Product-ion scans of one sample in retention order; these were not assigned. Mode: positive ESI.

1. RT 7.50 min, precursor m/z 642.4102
BIG PEAKS (> 25 %): 642.4073
MID-SIZE PEAKS (5–25 %): 117.0970,469.3620
SMALL PEAKS (≤ 5 %): 175.1389,165.0942,606.9034,606.4052,131.0750,199.0282,470.3692,614.4078,391.1991,613.9140,613.3975,507.2848,133.0903,623.3598,565.3265,103.0438,99.0893,233.1765

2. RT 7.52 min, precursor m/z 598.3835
BIG PEAKS (> 25 %): 598.3828
SMALL PEAKS (≤ 5 %): 562.3730,175.1367,569.3763,562.8723,117.0971,313.2007,361.1871,131.0768,593.3597,569.8953,570.3917,419.2298,303.1462,457.3328,279.2324,535.3071,477.2585,233.1752,337.2552

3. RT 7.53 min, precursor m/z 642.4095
BIG PEAKS (> 25 %): 642.4092
MID-SIZE PEAKS (5–25 %): 117.0945,165.0972,469.3643
SMALL PEAKS (≤ 5 %): 175.1382,131.0745,623.3627,606.3651,186.1271,606.3972,233.1840,613.9042,613.4142,99.0859,624.3616,470.3661,103.0460,371.2444,81.0363,614.4080,315.1498,565.3212

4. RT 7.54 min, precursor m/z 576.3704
BIG PEAKS (> 25 %): 576.3690
SMALL PEAKS (≤ 5 %): 540.3563,175.1396,540.8605,541.3659,131.0727,389.2592,375.2012,573.3531,331.2144,317.1812,547.8601,547.3586,433.2431,317.1574,133.0924

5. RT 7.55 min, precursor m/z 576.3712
BIG PEAKS (> 25 %): 576.3709
SMALL PEAKS (≤ 5 %): 117.0964,540.3608,547.8669,547.3666,433.2437,375.2032,540.8604,548.3665,276.0698,103.0435,59.0572,317.1660,118.0996,434.2366,549.3171,573.3663,147.1214,175.1364,251.1850

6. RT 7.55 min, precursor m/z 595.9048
BIG PEAKS (> 25 %): 117.0975,175.1390,569.3809,361.1869,592.3955,303.1461,103.0437,419.2261,477.2686
MID-SIZE PEAKS (5–25 %): 569.8749,562.3666,151.0804,115.0809,562.8799,457.3299,131.0753,233.1752,545.3691,173.0989,592.8855,593.3514,389.2510,462.2621,570.3822,87.0502,447.2950,344.1838

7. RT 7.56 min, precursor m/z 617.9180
BIG PEAKS (> 25 %): 614.4102,614.9052,117.0961,584.3846,591.3925,616.3376,347.1750,103.0445,591.8984,313.2016,405.2130,615.3997,579.3356,108.0919,463.2590,165.0972
MID-SIZE PEAKS (5–25 %): 389.2551,115.0816,175.1370,289.1307,521.2955

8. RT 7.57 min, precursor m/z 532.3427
BIG PEAKS (> 25 %): 532.3434,496.3331
MID-SIZE PEAKS (5–25 %): 496.8366,131.0771,497.3400
SMALL PEAKS (≤ 5 %): 497.8438,201.1034

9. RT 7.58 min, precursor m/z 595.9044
BIG PEAKS (> 25 %): 175.1375,419.2296,569.3811,477.2668,361.1852,103.0452,117.0962,592.3982,593.3558,457.3317,562.3669,535.3088,592.8981,331.2149,462.2638,389.2570,147.0662

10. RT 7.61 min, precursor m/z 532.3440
BIG PEAKS (> 25 %): 532.3434,496.3355,496.8354
MID-SIZE PEAKS (5–25 %): 497.3327,131.0736,117.0969,497.8307

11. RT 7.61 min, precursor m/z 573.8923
BIG PEAKS (> 25 %): 103.0451,547.3693,433.2348,547.8807,540.3657,276.0723,133.0953,117.0973,233.1785,317.1606,571.3950,175.1339,540.8665,89.0672,87.0503,549.3165,375.1995

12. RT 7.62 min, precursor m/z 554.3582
BIG PEAKS (> 25 %): 554.3568
SMALL PEAKS (≤ 5 %): 525.3469,518.3491,313.2752,117.0978,175.1366,157.1232,131.0755,99.0844,525.8625,331.2129,87.0525,507.3384,117.0580

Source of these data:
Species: Mus musculus
MS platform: impact
Infection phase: post
Method: LC-MS C18 positive ESI, maXis Impact
Material: feces
Treatment: uninfected control
Health: healthy
Time: day 7 post-infection
Latitude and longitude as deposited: 32.84 N, 117.26 W
Extract: 50% methanol
Keywords: Chagas, fecal, Trypanosoma cruzi
Repository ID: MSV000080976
